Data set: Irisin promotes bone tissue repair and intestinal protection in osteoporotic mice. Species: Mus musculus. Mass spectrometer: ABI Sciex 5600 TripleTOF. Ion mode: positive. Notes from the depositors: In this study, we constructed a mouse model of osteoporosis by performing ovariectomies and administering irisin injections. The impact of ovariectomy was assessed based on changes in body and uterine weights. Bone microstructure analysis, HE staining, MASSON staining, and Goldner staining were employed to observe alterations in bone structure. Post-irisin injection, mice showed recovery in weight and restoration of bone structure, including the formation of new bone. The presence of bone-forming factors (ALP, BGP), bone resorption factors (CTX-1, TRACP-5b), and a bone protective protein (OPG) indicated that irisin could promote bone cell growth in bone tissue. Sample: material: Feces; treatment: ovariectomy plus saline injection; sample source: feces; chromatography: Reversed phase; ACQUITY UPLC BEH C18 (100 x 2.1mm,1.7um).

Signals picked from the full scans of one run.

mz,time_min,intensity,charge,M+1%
286.6674,4.62,7.5e5,-,-
323.1852,4.62,7.3e5,-,-
421.2582,4.63,7.6e5,-,-
505.3519,4.63,7.0e5,-,-
815.5661,4.66,6.3e6,1,57
383.3268,4.66,2.1e6,-,-
433.3312,4.66,2.0e6,-,-
424.3052,4.66,1.9e6,-,-
411.2894,4.66,1.8e6,-,-
335.2372,4.66,1.7e6,-,-
451.3411,4.66,1.6e6,-,-
355.1538,4.66,1.1e6,-,-
430.3036,4.66,7.3e5,-,-
183.1015,4.67,6.4e6,-,-
106.0653,4.67,2.1e6,-,-
260.2580,4.67,1.2e6,-,-
640.3977,4.67,1.1e6,-,-
152.0528,4.67,9.6e5,-,-
300.2896,4.67,8.1e5,-,-
273.1369,4.68,3.5e6,-,-
301.2156,4.68,1.0e6,-,-
229.1434,4.68,7.0e5,-,-
475.3422,4.69,3.5e6,-,-
441.3724,4.69,3.2e6,-,-
431.2766,4.69,3.2e6,1,35
448.7809,4.69,2.6e6,2,61
455.2767,4.69,2.2e6,-,-
836.5543,4.69,2.0e6,2,97
456.7676,4.69,1.9e6,2,68
632.4117,4.69,1.7e6,1,36
447.3104,4.69,1.5e6,-,-
370.2044,4.69,1.2e6,-,-
423.2625,4.69,1.2e6,-,-
157.1222,4.69,1.2e6,-,-
319.2269,4.69,1.1e6,-,-
274.1570,4.69,9.7e5,-,-
429.3363,4.69,9.5e5,-,-
424.3653,4.69,9.2e5,-,-
797.4682,4.69,8.5e5,-,-
97.8201,4.69,8.1e5,-,-
